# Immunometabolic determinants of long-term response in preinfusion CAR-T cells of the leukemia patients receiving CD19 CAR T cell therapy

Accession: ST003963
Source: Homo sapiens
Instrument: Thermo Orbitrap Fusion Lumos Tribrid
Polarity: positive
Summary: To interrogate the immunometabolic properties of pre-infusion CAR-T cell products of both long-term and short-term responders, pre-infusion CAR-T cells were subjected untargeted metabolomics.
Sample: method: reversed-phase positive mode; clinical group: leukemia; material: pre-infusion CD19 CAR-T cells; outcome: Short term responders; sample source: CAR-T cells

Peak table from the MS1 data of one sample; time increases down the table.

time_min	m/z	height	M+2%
3.53	299.0795	1.1e6	7
3.53	129.0658	6.6e5	-
3.54	114.0549	5.3e5	-
3.54	286.9890	3.0e5	-
3.55	120.0236	2.8e5	-
3.57	124.0393	8.3e5	-
3.57	375.0776	3.9e5	-
3.58	114.0549	5.3e5	-
3.59	113.1072	6.8e5	-
3.60	127.0389	7.9e5	-
3.60	125.0363	7.5e5	-
3.61	235.1694	3.8e5	-
3.63	308.0817	2.1e5	-
3.64	113.0345	8.7e5	-
3.65	141.0658	9.2e5	-
3.65	503.1075	4.1e5	-
3.65	613.1589	2.7e5	-
3.65	111.1168	1.9e5	-
3.66	127.0390	8.0e5	-
3.66	520.1394	4.6e5	-
3.66	123.1168	3.0e5	-
3.67	113.1072	7.2e5	-
3.68	446.1206	9.6e5	-
3.68	124.0393	7.6e5	-
3.68	126.0549	6.6e5	-
3.68	577.1262	1.6e5	-
3.70	109.1011	4.9e5	-
3.70	131.0523	2.9e5	-
3.71	113.0345	9.3e5	-
3.71	167.0554	5.0e5	-
3.71	179.0704	1.6e5	-
3.72	140.0704	1.6e5	-
3.73	153.1274	1.1e6	-
3.73	113.1072	7.7e5	-
3.73	139.0501	4.3e5	-
3.73	371.0657	1.9e5	-
3.73	138.0660	1.6e5	-
3.74	135.9453	1.1e6	-
3.75	285.0273	1.6e5	-
3.78	355.0958	1.9e5	-
3.79	375.0955	9.5e5	-
3.79	129.0658	5.4e5	-
3.79	115.0501	5.1e5	-
3.79	123.1168	3.4e5	-
3.79	131.0523	3.1e5	-
3.80	122.0601	1.9e5	-
3.80	202.0887	1.7e5	-
3.81	129.0546	2.1e5	-
3.83	135.9453	1.2e6	-
3.83	114.0549	5.7e5	-
3.84	358.0676	9.3e5	-
3.84	284.0304	2.4e5	-
3.84	355.0441	1.9e5	-
3.85	130.0498	7.3e5	-
3.86	139.0501	4.9e5	-
3.87	371.0658	1.9e5	-
3.88	145.0680	4.8e5	-
3.88	107.9504	3.5e5	-
3.88	227.0399	2.8e5	-
3.89	124.0393	7.8e5	-
3.89	125.0364	7.6e5	-
3.89	113.1072	6.9e5	-
3.89	505.1058	1.6e5	-
3.90	127.0389	8.2e5	-
3.90	371.0737	5.5e5	-
3.90	447.1180	5.4e5	-
3.90	178.2838	3.3e5	-
3.90	177.9562	2.8e5	-
3.90	331.0022	2.3e5	-
3.90	136.0215	1.8e5	-
3.91	135.9453	1.3e6	-
3.91	227.2190	6.1e5	-
3.92	229.0016	7.3e5	-
3.92	146.9376	2.1e5	-
3.93	130.0498	7.4e5	-
3.94	137.1324	1.3e6	-
3.94	283.0304	1.1e6	-
3.94	213.9227	2.9e5	-
3.95	227.0223	1.4e6	-
3.95	135.9453	1.3e6	-
3.95	113.0345	8.3e5	-
3.95	226.0426	3.6e5	-
3.95	113.0596	3.1e5	-
3.95	152.0473	2.5e5	-
3.96	163.9402	1.0e6	-
3.96	115.0389	2.4e5	-
3.96	153.9559	2.2e5	-
3.96	431.0860	1.7e5	-
3.97	115.0501	4.1e5	-
3.97	138.0661	1.7e5	-
3.98	537.1685	1.3e6	-
3.98	990.3492	6.1e5	-
3.98	1069.3782	3.6e5	-
3.98	603.2623	3.6e5	-
3.98	348.0704	3.0e5	-
3.98	252.1092	2.4e5	-
3.98	198.0874	2.3e5	-
3.98	574.1621	2.2e5	-
3.98	334.6044	1.9e5	-
3.98	386.1127	1.6e5	-
3.99	334.1026	9.4e5	-
3.99	102.1277	7.7e5	-
3.99	108.0807	7.6e5	-
3.99	186.9564	7.0e5	-
3.99	667.1976	6.3e5	-
3.99	123.0804	6.2e5	-
3.99	588.1103	6.0e5	-
3.99	138.0912	5.3e5	-
3.99	138.0427	4.3e5	-
3.99	307.0441	3.8e5	-
3.99	306.0811	3.4e5	-
3.99	139.0865	3.2e5	-
3.99	366.1332	2.7e5	-
3.99	365.1124	2.2e5	-
3.99	119.0352	2.0e5	-
3.99	114.9714	1.9e5	-
3.99	118.1226	1.9e5	-
3.99	176.9721	1.6e5	-
3.99	198.1602	1.6e5	-
4.00	139.9821	8.9e5	-
4.00	166.1568	7.8e5	-
4.00	182.9853	5.7e5	-
4.00	121.1576	4.2e5	-
4.00	122.0194	3.4e5	-
4.00	172.9771	3.0e5	-
4.00	168.1599	2.7e5	-
4.00	114.0733	2.0e5	-
4.00	992.8267	1.8e5	-
4.00	236.9388	1.7e5	-
4.01	132.0035	4.3e5	-
4.01	128.9507	4.0e5	-
4.01	156.1383	3.6e5	-
4.01	150.0142	3.3e5	-
4.01	130.9664	2.7e5	-
4.03	153.0408	2.7e5	-
4.03	172.0185	2.1e5	-
4.04	130.0079	8.7e5	-
4.04	488.2352	8.0e5	-
4.04	124.0756	2.1e5	-
4.05	150.0914	5.6e5	-
4.05	152.0707	5.5e5	-
4.05	120.0236	5.4e5	-
4.05	137.1324	4.9e5	-
4.05	148.0186	2.8e5	-
4.05	102.0130	2.6e5	-
4.05	207.9853	1.9e5	-
4.06	188.0919	5.1e5	-
4.06	123.0933	2.1e5	-
4.06	167.9770	1.8e5	-
4.06	454.1823	1.6e5	-
4.07	122.0909	3.8e5	-
4.07	176.0135	1.9e5	-
4.08	130.0079	8.7e5	-
4.08	145.0353	6.7e5	-
4.08	173.0784	5.1e5	-
4.08	143.0396	4.9e5	-
4.08	113.1072	4.8e5	-
4.08	151.0965	3.0e5	-
4.08	162.9981	1.8e5	-
4.08	476.1888	1.7e5	-
4.08	137.9871	1.6e5	-
4.08	189.1235	1.6e5	-
4.09	121.0887	6.5e5	-
4.09	152.1070	1.9e5	-
4.10	107.0727	1.7e5	-
4.11	125.9862	4.6e5	-
4.13	113.9636	1.4e6	-
4.13	708.1512	8.2e5	-
4.13	138.0912	6.7e5	-
4.13	354.5791	5.6e5	-
4.13	378.1331	1.9e5	-
4.13	208.1333	1.7e5	-
4.14	120.0237	4.8e5	-
4.14	367.1500	2.8e5	-
4.14	379.0984	2.7e5	-
4.14	146.1540	2.7e5	-
4.18	380.1486	2.6e5	-
4.18	124.0582	1.7e5	-
4.19	113.9636	1.2e6	-
4.19	124.0868	6.3e5	-
4.19	202.0888	3.5e5	-
4.19	267.0145	3.0e5	-
4.19	202.0866	2.9e5	-
4.19	251.0421	1.8e5	-
4.20	552.1662	1.1e6	-
4.20	120.0765	1.1e6	-
4.20	122.0810	7.0e5	-
4.20	387.0914	6.9e5	-
4.20	122.0679	5.6e5	-
4.20	103.0497	5.4e5	-
4.20	211.0795	4.8e5	-
4.20	545.1945	4.5e5	-
4.20	145.0841	2.4e5	-
4.20	135.0634	2.2e5	-
4.20	123.1167	1.7e5	-
4.21	108.0524	1.3e6	-
4.21	183.0846	1.2e6	-
4.21	137.0790	8.9e5	-
4.21	168.0861	6.4e5	-
4.21	211.0536	4.0e5	-
